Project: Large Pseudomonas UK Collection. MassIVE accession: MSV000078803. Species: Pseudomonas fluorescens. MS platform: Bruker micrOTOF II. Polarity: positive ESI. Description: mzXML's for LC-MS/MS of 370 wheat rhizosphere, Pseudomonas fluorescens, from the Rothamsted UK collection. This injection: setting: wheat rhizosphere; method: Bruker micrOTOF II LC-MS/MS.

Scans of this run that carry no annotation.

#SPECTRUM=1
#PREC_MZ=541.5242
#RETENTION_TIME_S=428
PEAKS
[250.245, 43];
[276.262, 999];
[277.266, 167];
[278.278, 928];
[279.281, 160];
[304.294, 37];
[539.531, 45]

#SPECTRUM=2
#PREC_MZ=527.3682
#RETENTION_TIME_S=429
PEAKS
[264.262, 999];
[265.264, 152];
[266.277, 437];
[267.284, 51];
[525.297, 38]

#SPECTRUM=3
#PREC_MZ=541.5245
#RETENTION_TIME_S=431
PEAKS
[250.249, 37];
[276.265, 936];
[277.269, 217];
[278.281, 999];
[279.284, 239];
[304.297, 51]

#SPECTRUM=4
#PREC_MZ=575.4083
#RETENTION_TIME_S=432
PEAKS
[293.298, 296];
[351.182, 313];
[463.307, 999];
[464.314, 336];
[571.426, 415];
[572.432, 819];
[573.448, 911]

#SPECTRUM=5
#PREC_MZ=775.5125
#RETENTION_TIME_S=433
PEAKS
[551.292, 668];
[663.427, 999];
[664.431, 563];
[665.439, 716];
[773.574, 401]

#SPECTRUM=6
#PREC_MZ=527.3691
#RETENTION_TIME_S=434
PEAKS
[264.265, 999];
[265.268, 233];
[266.280, 443];
[267.284, 61];
[292.301, 30];
[525.314, 49]

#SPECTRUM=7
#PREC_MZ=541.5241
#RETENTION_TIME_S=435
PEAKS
[250.239, 36];
[276.260, 996];
[277.264, 157];
[278.275, 999];
[279.280, 164];
[304.292, 46]

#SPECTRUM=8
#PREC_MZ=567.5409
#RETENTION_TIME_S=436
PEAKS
[276.260, 808];
[277.264, 192];
[278.275, 181];
[304.292, 999];
[305.293, 238];
[306.297, 38]

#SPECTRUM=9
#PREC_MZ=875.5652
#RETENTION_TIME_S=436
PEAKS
[259.087, 317];
[277.100, 180];
[288.140, 101];
[305.094, 408];
[306.097, 133];
[323.105, 449];
[324.107, 152];
[643.430, 113];
[700.484, 116];
[703.443, 113];
[704.445, 96];
[812.609, 208];
[813.610, 106];
[815.576, 250];
[816.577, 177];
[871.610, 172];
[872.633, 999];
[873.633, 584]

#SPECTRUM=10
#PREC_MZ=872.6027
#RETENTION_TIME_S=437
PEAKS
[259.084, 275];
[277.098, 166];
[287.080, 195];
[305.092, 445];
[316.153, 159];
[323.102, 999];
[362.154, 255];
[588.347, 218];
[643.405, 289];
[700.492, 188];
[703.440, 237];
[763.459, 146];
[812.613, 270];
[813.617, 221];
[815.575, 408];
[816.571, 162];
[869.596, 157];
[870.615, 723]

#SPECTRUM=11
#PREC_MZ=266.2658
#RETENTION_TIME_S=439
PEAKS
[264.257, 999]

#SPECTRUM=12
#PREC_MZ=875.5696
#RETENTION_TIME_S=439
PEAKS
[259.089, 129];
[277.096, 295];
[287.076, 129];
[305.091, 318];
[323.100, 579];
[379.163, 105];
[643.407, 161];
[644.416, 111];
[700.488, 109];
[703.425, 182];
[755.539, 99];
[760.493, 107];
[812.602, 139];
[815.573, 371];
[816.583, 114];
[871.624, 101];
[872.623, 999];
[873.627, 847]

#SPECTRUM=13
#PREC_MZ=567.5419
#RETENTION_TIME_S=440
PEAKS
[276.258, 762];
[277.260, 100];
[278.273, 211];
[279.276, 37];
[304.290, 999];
[305.293, 248]

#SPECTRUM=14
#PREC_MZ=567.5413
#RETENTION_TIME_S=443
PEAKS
[276.258, 694];
[277.265, 172];
[278.275, 293];
[279.275, 57];
[304.292, 999];
[305.296, 206];
[306.299, 55]

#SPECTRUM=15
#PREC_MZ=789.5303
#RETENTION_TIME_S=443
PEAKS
[189.079, 92];
[279.078, 229];
[280.083, 177];
[297.088, 199];
[393.146, 112];
[505.275, 338];
[562.338, 124];
[565.296, 279];
[617.405, 474];
[618.400, 187];
[674.465, 212];
[677.425, 355];
[678.438, 179];
[729.535, 474];
[730.538, 250];
[731.537, 111];
[786.595, 999];
[787.601, 671]

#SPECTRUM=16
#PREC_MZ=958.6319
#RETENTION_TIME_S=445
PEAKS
[311.288, 999];
[954.669, 510];
[956.321, 599];
[956.657, 417];
[957.010, 408]

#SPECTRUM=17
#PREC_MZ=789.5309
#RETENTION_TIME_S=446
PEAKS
[207.088, 172];
[233.067, 188];
[235.090, 215];
[261.068, 212];
[279.078, 964];
[280.079, 269];
[297.087, 466];
[393.149, 172];
[505.274, 360];
[617.402, 999];
[618.404, 329];
[674.463, 245];
[677.428, 552];
[678.434, 253];
[729.530, 777];
[730.535, 490];
[786.593, 712];
[787.592, 710]

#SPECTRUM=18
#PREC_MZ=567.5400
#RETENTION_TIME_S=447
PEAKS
[276.259, 643];
[277.263, 125];
[278.275, 326];
[279.281, 54];
[304.291, 999];
[305.294, 135];
[567.538, 31]

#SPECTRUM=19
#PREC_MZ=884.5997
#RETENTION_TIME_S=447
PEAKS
[282.143, 318];
[302.165, 513];
[328.146, 472];
[374.154, 797];
[375.156, 318];
[600.345, 465];
[712.478, 839];
[713.483, 395];
[773.504, 321];
[824.612, 999];
[825.619, 377];
[880.589, 409];
[882.222, 391];
[882.582, 451]

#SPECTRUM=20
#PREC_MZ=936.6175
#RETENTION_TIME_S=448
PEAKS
[311.287, 999];
[789.553, 519];
[790.549, 408]

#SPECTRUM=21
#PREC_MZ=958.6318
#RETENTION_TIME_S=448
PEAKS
[311.287, 999];
[956.663, 587]

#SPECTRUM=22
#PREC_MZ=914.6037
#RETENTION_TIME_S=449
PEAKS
[311.287, 999];
[910.599, 418];
[911.582, 448];
[911.921, 502]

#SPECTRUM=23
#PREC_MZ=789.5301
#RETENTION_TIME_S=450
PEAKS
[207.092, 153];
[233.070, 190];
[251.083, 204];
[261.068, 266];
[279.077, 999];
[280.084, 180];
[297.089, 343];
[298.088, 111];
[505.272, 289];
[562.332, 100];
[617.398, 316];
[618.409, 344];
[674.458, 90];
[677.426, 234];
[729.528, 502];
[730.538, 304];
[786.589, 465];
[787.594, 214]

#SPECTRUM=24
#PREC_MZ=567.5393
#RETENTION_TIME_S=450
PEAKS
[276.260, 595];
[277.265, 96];
[278.275, 479];
[279.277, 79];
[304.293, 999];
[305.296, 183];
[306.299, 32]

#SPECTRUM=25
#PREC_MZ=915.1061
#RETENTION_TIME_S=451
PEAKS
[311.288, 999];
[912.630, 881];
[913.598, 773]

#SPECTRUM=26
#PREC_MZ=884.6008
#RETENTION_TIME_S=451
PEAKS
[311.286, 403];
[374.154, 784];
[600.349, 376];
[712.484, 910];
[772.499, 614];
[773.520, 439];
[824.601, 941];
[825.613, 457];
[880.606, 999];
[882.604, 497]

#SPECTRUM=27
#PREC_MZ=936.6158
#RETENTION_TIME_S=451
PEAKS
[311.286, 999];
[789.548, 705]

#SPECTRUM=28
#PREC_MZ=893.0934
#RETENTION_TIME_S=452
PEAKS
[311.286, 999];
[789.554, 517];
[889.625, 398]

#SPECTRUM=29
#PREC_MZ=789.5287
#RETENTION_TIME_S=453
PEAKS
[205.078, 184];
[233.071, 297];
[251.084, 281];
[261.071, 197];
[279.079, 999];
[280.083, 226];
[297.089, 753];
[505.272, 207];
[548.391, 123];
[561.340, 125];
[617.410, 288];
[677.433, 140];
[729.534, 462];
[730.546, 185];
[785.541, 128];
[786.070, 172];
[786.580, 215];
[787.591, 156]

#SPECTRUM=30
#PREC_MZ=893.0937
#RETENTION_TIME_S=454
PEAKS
[311.285, 999];
[312.297, 419];
[789.559, 716]

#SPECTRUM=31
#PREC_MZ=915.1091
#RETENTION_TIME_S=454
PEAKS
[311.287, 999];
[911.605, 741]

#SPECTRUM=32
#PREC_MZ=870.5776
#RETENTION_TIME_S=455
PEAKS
[311.291, 718];
[833.210, 371];
[867.597, 641];
[867.922, 453];
[868.587, 999]

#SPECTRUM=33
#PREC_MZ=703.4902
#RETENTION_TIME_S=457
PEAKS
[479.271, 666];
[480.276, 123];
[517.315, 116];
[591.401, 999];
[592.407, 311]

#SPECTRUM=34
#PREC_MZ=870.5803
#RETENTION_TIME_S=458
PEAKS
[311.295, 999];
[867.592, 796];
[868.614, 497]

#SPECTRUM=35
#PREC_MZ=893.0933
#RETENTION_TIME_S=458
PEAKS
[311.293, 999];
[890.657, 761]

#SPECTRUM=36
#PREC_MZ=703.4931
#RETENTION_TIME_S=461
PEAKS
[349.131, 37];
[367.147, 120];
[405.194, 50];
[461.264, 70];
[479.281, 450];
[480.284, 142];
[591.416, 999];
[592.419, 348];
[593.420, 62];
[647.502, 47];
[701.483, 46]

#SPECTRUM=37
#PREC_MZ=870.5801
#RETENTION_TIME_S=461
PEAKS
[311.300, 672];
[703.552, 660];
[867.604, 999];
[867.934, 561];
[868.625, 888]

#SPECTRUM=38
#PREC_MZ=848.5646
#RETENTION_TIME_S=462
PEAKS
[703.545, 999]

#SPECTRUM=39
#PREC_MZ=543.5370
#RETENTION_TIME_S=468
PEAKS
[250.251, 38];
[276.266, 358];
[277.272, 97];
[278.282, 999];
[279.285, 280];
[280.291, 46];
[540.408, 52]

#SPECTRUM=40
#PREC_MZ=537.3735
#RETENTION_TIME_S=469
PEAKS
[276.255, 999];
[278.274, 485]

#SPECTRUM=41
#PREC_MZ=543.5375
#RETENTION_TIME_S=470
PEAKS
[276.256, 506];
[277.260, 91];
[278.271, 999];
[279.276, 194];
[304.286, 36]

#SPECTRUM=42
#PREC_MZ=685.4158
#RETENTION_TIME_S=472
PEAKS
[537.380, 8];
[683.477, 8];
[685.425, 999]

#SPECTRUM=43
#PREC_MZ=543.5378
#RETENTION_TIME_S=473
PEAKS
[276.254, 470];
[277.257, 97];
[278.269, 999];
[279.273, 234];
[280.271, 32]

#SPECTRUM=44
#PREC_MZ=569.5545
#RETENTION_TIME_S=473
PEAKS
[276.253, 362];
[277.258, 102];
[278.269, 369];
[279.272, 67];
[304.286, 999];
[305.290, 156];
[306.293, 43]

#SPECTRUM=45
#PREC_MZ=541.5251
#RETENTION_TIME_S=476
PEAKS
[276.261, 579];
[277.266, 67];
[278.277, 999];
[279.282, 154];
[538.400, 31]

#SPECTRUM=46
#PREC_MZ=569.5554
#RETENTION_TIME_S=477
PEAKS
[276.263, 425];
[277.264, 75];
[278.277, 636];
[279.281, 73];
[304.294, 999];
[305.298, 318];
[306.306, 36]

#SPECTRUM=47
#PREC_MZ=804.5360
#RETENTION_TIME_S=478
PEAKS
[803.544, 174];
[803.867, 112];
[804.029, 53];
[804.208, 82];
[804.570, 999]

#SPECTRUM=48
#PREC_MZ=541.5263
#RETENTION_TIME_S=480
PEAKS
[276.271, 561];
[277.274, 85];
[278.286, 999];
[279.289, 152]

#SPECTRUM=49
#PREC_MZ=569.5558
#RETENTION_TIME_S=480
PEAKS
[276.271, 540];
[277.274, 66];
[278.286, 535];
[279.291, 88];
[304.303, 999];
[305.305, 261];
[306.318, 52]

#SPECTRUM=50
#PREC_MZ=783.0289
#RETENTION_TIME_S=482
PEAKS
[779.529, 999];
[779.871, 465];
[780.535, 549]

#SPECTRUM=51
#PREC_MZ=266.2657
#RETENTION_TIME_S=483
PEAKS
[264.267, 999]

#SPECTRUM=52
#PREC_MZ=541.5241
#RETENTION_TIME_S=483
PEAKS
[276.267, 639];
[277.271, 103];
[278.284, 999];
[279.289, 174];
[539.539, 38]

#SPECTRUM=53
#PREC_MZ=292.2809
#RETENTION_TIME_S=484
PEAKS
[291.187, 44];
[292.301, 999]

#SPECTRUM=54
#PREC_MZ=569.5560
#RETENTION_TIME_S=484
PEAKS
[276.267, 551];
[277.273, 82];
[278.282, 512];
[279.288, 89];
[280.288, 32];
[304.300, 999];
[305.305, 269];
[567.578, 41]

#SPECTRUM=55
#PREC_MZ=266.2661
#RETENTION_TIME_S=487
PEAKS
[264.266, 999]

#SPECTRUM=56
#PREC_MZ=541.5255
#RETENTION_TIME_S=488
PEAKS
[276.266, 628];
[277.268, 137];
[278.283, 999];
[279.285, 142];
[539.355, 40]

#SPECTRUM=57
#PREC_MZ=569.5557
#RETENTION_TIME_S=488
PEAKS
[276.267, 395];
[277.269, 75];
[278.283, 520];
[279.288, 82];
[304.301, 999];
[305.304, 246]

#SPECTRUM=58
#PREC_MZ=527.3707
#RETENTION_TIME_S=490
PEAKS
[264.266, 999];
[265.268, 157];
[266.283, 568];
[292.303, 73];
[525.298, 146]

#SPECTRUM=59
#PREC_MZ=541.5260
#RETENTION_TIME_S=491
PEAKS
[276.270, 518];
[277.271, 102];
[278.285, 999];
[279.287, 186];
[539.365, 33]

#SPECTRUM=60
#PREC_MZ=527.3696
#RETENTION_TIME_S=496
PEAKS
[238.257, 38];
[264.272, 999];
[265.274, 177];
[266.287, 760];
[267.289, 48];
[292.305, 57];
[525.314, 122]

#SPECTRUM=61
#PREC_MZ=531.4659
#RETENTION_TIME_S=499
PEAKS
[264.274, 669];
[265.277, 186];
[266.289, 999];
[267.293, 219];
[292.305, 50];
[528.420, 71]

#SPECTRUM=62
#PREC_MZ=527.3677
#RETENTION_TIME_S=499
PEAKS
[264.273, 999];
[265.277, 138];
[266.289, 591];
[267.292, 44];
[525.314, 101]

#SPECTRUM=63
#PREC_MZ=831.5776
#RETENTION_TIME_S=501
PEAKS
[607.369, 530];
[719.512, 999];
[720.521, 419]

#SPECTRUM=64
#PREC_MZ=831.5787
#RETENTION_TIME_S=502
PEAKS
[607.376, 345];
[719.504, 999];
[720.504, 345];
[721.517, 202];
[765.493, 151];
[829.238, 154]

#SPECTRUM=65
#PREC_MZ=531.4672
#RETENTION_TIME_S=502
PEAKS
[238.260, 49];
[264.270, 694];
[265.272, 204];
[266.284, 999];
[267.289, 235];
[268.290, 46];
[278.282, 49];
[292.297, 90];
[527.412, 57];
[528.416, 103]

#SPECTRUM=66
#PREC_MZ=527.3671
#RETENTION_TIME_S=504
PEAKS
[238.256, 46];
[264.270, 999];
[265.270, 213];
[266.287, 549];
[267.290, 61];
[525.308, 119]

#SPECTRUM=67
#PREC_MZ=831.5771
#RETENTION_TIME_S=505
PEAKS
[607.358, 340];
[608.363, 180];
[719.479, 999];
[720.486, 391]

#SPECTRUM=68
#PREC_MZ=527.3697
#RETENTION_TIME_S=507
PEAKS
[264.260, 999];
[265.265, 150];
[266.277, 546];
[267.276, 72];
[292.291, 62];
[525.292, 165]

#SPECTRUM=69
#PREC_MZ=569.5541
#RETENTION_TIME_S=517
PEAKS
[264.265, 41];
[276.267, 453];
[277.272, 63];
[278.285, 403];
[279.287, 112];
[292.301, 38];
[304.300, 999];
[305.304, 237];
[306.311, 69];
[565.434, 34];
[566.446, 92];
[567.316, 48];
[569.556, 56]

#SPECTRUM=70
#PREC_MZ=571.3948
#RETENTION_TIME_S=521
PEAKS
[264.273, 51];
[266.286, 52];
[276.269, 178];
[277.273, 118];
[278.286, 670];
[279.286, 136];
[280.296, 87];
[292.304, 85];
[304.304, 999];
[305.307, 276];
[306.319, 142];
[308.299, 66];
[568.570, 59];
[569.356, 62];
[569.583, 50];
[569.880, 62]

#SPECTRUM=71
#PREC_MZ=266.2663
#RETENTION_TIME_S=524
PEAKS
[264.267, 999]

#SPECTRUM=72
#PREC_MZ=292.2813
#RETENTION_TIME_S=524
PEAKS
[261.139, 999]

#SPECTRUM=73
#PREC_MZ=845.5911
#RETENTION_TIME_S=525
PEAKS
[279.088, 899];
[280.095, 250];
[297.097, 380];
[509.248, 191];
[561.354, 803];
[562.349, 297];
[604.472, 376];
[618.419, 221];
[621.386, 341];
[673.485, 673];
[674.487, 495];
[731.558, 200];
[733.512, 712];
[734.530, 269];
[785.623, 664];
[786.627, 486];
[842.685, 999];
[843.685, 790]

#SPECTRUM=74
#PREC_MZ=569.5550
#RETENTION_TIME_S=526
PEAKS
[264.271, 76];
[276.267, 420];
[277.269, 105];
[278.285, 605];
[279.290, 145];
[304.300, 999];
[305.302, 285];
[306.313, 102];
[567.333, 53];
[567.570, 53]
